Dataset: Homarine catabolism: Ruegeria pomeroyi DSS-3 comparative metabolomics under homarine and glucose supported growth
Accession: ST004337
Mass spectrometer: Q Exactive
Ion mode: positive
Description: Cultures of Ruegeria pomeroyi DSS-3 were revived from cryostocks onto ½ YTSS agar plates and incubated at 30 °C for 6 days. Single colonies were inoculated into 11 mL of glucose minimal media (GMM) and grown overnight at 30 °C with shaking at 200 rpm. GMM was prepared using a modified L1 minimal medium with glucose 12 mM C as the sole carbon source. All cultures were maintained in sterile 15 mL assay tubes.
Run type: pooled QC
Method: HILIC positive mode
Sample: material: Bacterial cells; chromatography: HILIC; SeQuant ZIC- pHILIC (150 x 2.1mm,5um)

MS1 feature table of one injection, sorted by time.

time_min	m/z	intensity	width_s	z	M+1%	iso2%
9.51	718.0579	1.3e5	40	-	-	-
9.51	171.0762	8.2e4	11	-	-	-
9.51	447.0514	7.3e4	31	-	-	-
9.51	473.5532	2.4e4	9	-	-	-
9.51	161.6245	2.1e4	6	-	-	-
9.51	606.0611	8.8e4	23	-	-	-
9.51	720.0550	5.6e4	28	-	-	-
9.51	270.1478	5.3e4	33	-	-	-
9.51	551.5602	3.3e4	15	-	-	-
9.51	821.0685	2.6e4	17	-	-	-
9.51	239.0691	9.0e4	17	-	-	-
9.51	141.0737	4.6e4	4	-	-	-
9.51	159.0762	4.2e4	14	-	-	-
9.51	95.0189	2.0e4	6	-	-	-
9.52	609.0561	7.4e4	19	-	-	-
9.52	392.0510	3.3e4	5	-	-	-
9.52	343.0053	3.0e4	60	-	-	-
9.52	555.5546	2.7e4	2	-	-	-
9.52	367.5469	2.5e4	7	-	-	-
9.52	105.0905	2.5e4	31	-	-	-
9.52	548.0655	2.3e4	5	-	-	-
9.52	873.5722	2.2e4	3	-	-	-
9.52	183.0740	2.1e4	9	-	-	-
9.52	879.0639	2.1e4	2	-	-	-
9.52	450.0474	1.0e5	33	-	-	-
9.52	205.1181	8.9e4	12	-	-	-
9.52	85.0482	3.5e4	10	-	-	-
9.52	397.0441	3.5e4	25	-	-	-
9.52	505.0474	3.0e4	6	-	-	-
9.52	558.0506	2.8e4	7	-	-	-
9.52	102.0553	2.6e4	4	-	-	-
9.52	179.1257	1.9e4	16	-	-	-
9.53	503.0505	8.3e4	33	-	-	-
9.53	604.0638	5.5e4	24	-	-	-
9.53	126.0550	2.3e4	6	-	-	-
9.53	164.1361	2.0e4	3	-	-	-
9.53	60.0581	1.0e5	15	-	-	-
9.53	720.0179	5.8e4	59	-	-	-
9.53	70.0658	5.0e4	4	-	-	-
9.53	166.0861	4.0e4	13	-	-	-
9.53	289.0407	3.9e4	37	-	-	-
9.53	116.0901	4.0e4	14	-	-	-
9.53	249.1959	3.4e4	23	-	-	-
9.53	125.0823	1.9e4	15	-	-	-
9.54	168.0689	2.0e4	12	-	-	-
9.54	722.0496	2.2e4	8	-	-	-
9.55	163.0957	1.3e5	14	-	-	-
9.55	313.5453	3.8e4	11	-	-	-
9.55	500.0529	2.2e4	3	-	-	-
9.55	114.0551	2.0e4	23	-	-	-
9.55	710.5685	1.9e4	3	-	-	-
9.57	718.0208	7.1e4	58	-	-	-
9.57	71.0377	3.2e4	23	-	-	-
9.57	142.0800	2.0e4	14	-	-	-
9.57	156.0324	2.4e4	17	-	-	-
9.57	183.0345	2.3e4	14	-	-	-
9.57	153.0736	2.2e4	6	-	-	-
9.58	106.0528	2.7e4	12	-	-	-
9.58	416.5560	2.6e4	3	-	-	-
9.58	422.5470	2.0e4	3	-	-	-
9.58	421.5484	2.8e4	5	-	-	-
9.59	97.0843	2.2e4	4	-	-	-
9.59	823.0651	2.0e4	7	-	-	-
9.59	869.0784	2.0e4	10	-	-	-
9.59	88.1125	7.8e4	2	-	-	-
9.60	394.0482	2.3e4	4	-	-	-
9.60	88.0641	4.3e4	30	-	-	-
9.61	93.0218	4.8e4	39	-	-	-
9.61	161.1996	1.9e4	14	-	-	-
9.62	536.1646	2.0e4	11	-	-	-
9.62	158.9809	2.0e4	22	-	-	-
9.62	88.1125	7.6e4	8	-	-	-
9.63	712.5667	4.4e4	1	-	-	-
9.65	133.0630	1.9e4	3	-	-	-
9.65	60.0581	9.1e4	17	-	-	-
9.66	148.0968	3.1e4	19	-	-	-
9.66	345.0022	2.2e4	57	-	-	-
9.67	187.1440	2.8e4	20	-	-	-
9.68	93.0218	4.4e4	73	-	-	-
9.69	198.0104	7.0e4	67	-	-	-
9.69	141.1133	9.9e4	106	-	-	-
9.71	106.0528	2.4e4	2	-	-	-
9.71	169.0354	2.5e4	14	-	-	-
9.72	156.9839	4.4e4	47	-	-	-
9.73	209.9871	2.1e4	17	-	-	-
9.73	161.1071	5.4e4	54	-	-	-
9.75	106.0527	2.2e4	2	-	-	-
9.75	184.0967	3.1e4	10	-	-	-
9.77	249.1333	2.0e4	9	-	-	-
9.78	141.0003	5.5e4	103	-	-	-
9.78	230.1021	2.4e4	9	-	-	-
9.79	106.0527	2.3e4	3	-	-	-
9.82	106.0527	2.0e4	3	-	-	-
9.83	391.9601	1.9e4	10	-	-	-
9.83	248.0608	2.9e4	9	-	-	-
9.85	98.9845	7.8e4	9	-	-	-
9.85	140.0105	3.4e4	9	-	-	-
9.85	124.1015	2.3e4	1	-	-	-
9.85	269.1106	2.1e4	13	-	-	-
9.85	173.0208	2.1e4	7	-	-	-
9.87	256.2632	2.2e4	19	-	-	-
9.88	130.0498	5.2e4	28	-	-	-
9.89	163.0734	3.1e4	8	-	-	-
9.89	244.1177	3.2e4	11	-	-	-
9.89	106.0528	2.1e4	5	-	-	-
9.89	61.0404	1.2e5	58	-	-	-
9.89	226.1073	2.9e4	7	-	-	-
9.89	185.0919	1.9e4	10	-	-	-
9.90	164.0799	7.5e4	8	-	-	-
9.90	385.1284	5.5e4	6	-	-	-
9.90	184.0578	3.7e4	5	-	-	-
9.90	240.1420	3.0e4	11	-	-	-
9.90	250.9876	2.9e4	10	-	-	-
9.90	291.0212	3.7e4	5	-	-	-
9.91	153.0901	5.0e4	7	-	-	-
9.91	143.1542	2.2e4	59	-	-	-
9.91	269.0394	6.7e4	7	-	-	-
9.92	117.1137	5.8e4	6	-	-	-
9.92	99.0637	4.7e4	9	-	-	-
9.92	206.0398	3.8e4	5	-	-	-
9.93	191.9989	2.4e4	3	-	-	-
9.93	95.0495	2.3e4	19	-	-	-
9.94	89.0350	4.5e4	18	-	-	-
9.95	96.9221	3.8e4	6	-	-	-
9.95	292.0353	4.1e4	9	-	-	-
9.95	257.0846	2.2e4	12	-	-	-
9.96	240.0531	3.6e4	6	-	-	-
9.96	80.9484	1.5e5	8	-	-	-
9.96	124.0393	1.5e5	11	-	-	-
9.96	82.9454	5.0e4	8	-	-	-
9.96	204.0866	2.7e4	10	-	-	-
9.97	97.9917	6.3e4	6	-	-	-
9.98	106.0751	1.9e4	53	-	-	-
9.99	203.0525	1.2e5	10	-	-	-
9.99	122.0813	3.6e4	28	-	-	-
10.00	250.0508	5.6e4	63	-	-	-
10.00	100.1124	6.3e4	16	-	-	-
10.00	159.0763	2.2e4	16	-	-	-
10.03	238.1072	2.7e4	8	-	-	-
10.04	263.1235	4.3e4	9	-	-	-
10.05	98.0798	2.5e4	11	-	-	-
10.06	176.0916	2.7e4	54	-	-	-
10.06	191.1105	2.3e4	34	-	-	-
10.06	105.0679	2.1e4	13	-	-	-
10.10	275.0735	2.7e4	10	-	-	-
10.12	105.0426	3.3e4	60	-	-	-
10.13	160.1331	7.7e4	13	1	11	-
10.14	128.0567	3.3e4	11	-	-	-
10.14	182.0479	2.2e4	48	-	-	-
10.15	192.0865	2.4e4	9	-	-	-
10.16	95.0608	5.9e4	7	-	-	-
10.17	236.0722	2.9e4	58	-	-	-
10.18	277.1392	3.6e4	11	-	-	-
10.18	96.0812	1.9e4	41	-	-	-
10.19	91.0507	2.6e4	84	-	-	-
10.22	74.0607	7.7e4	8	-	-	-
10.23	189.9847	2.0e4	13	-	-	-
10.23	134.0812	2.7e4	20	-	-	-
10.25	152.0289	1.3e5	12	-	-	-
10.27	106.0865	1.3e5	25	-	-	-
10.27	174.0108	1.3e5	14	-	-	-
10.27	129.0408	2.2e4	14	-	-	-
10.29	132.0428	2.6e4	11	-	-	-
10.32	102.0553	9.7e4	13	-	-	-
10.33	74.0607	1.3e5	7	-	-	-
10.33	159.1208	4.5e4	11	-	-	-
10.33	164.0293	3.5e4	11	-	-	-
10.33	235.0804	2.8e4	58	-	-	-
10.34	106.0528	2.2e4	61	-	-	-
10.34	103.1314	4.3e4	31	-	-	-
10.38	159.1572	2.3e4	33	-	-	-
10.41	140.0372	2.2e4	29	-	-	-
10.43	174.0760	5.1e4	10	-	-	-
10.43	213.0845	4.9e4	9	-	-	-
10.43	173.0920	2.5e4	9	-	-	-
10.45	189.0868	2.1e4	10	-	-	-
10.46	128.0707	2.8e4	12	-	-	-
10.47	233.1125	2.3e4	12	-	-	-
10.47	205.0681	2.7e4	13	-	-	-
10.47	478.8648	2.0e4	35	-	-	-
10.48	356.8800	2.4e4	39	-	-	-
10.49	254.0881	3.2e4	9	-	-	-
10.49	146.0810	2.0e4	17	-	-	-
10.50	107.9670	3.9e4	55	-	-	-
10.52	276.0701	5.7e4	9	1	10	-
10.53	474.8932	2.4e4	47	-	-	-
10.53	128.9535	5.2e4	54	-	-	-
10.55	233.0630	3.9e4	16	-	-	-
10.57	400.8871	3.5e4	61	-	-	-
10.58	396.9157	2.7e4	36	-	-	-
10.60	278.9028	3.8e4	59	-	-	-
10.60	261.0579	2.5e4	13	-	-	-
10.63	130.0863	5.0e4	14	-	-	-
10.71	261.1207	6.2e4	57	-	-	-
10.73	263.0735	3.1e4	17	-	-	-
10.74	134.0812	2.7e4	12	-	-	-
10.76	140.0372	2.4e4	18	-	-	-
10.76	312.1162	7.8e4	11	1	15	-
10.77	291.1378	6.9e4	10	-	-	-
10.77	210.0371	7.0e4	9	-	-	-
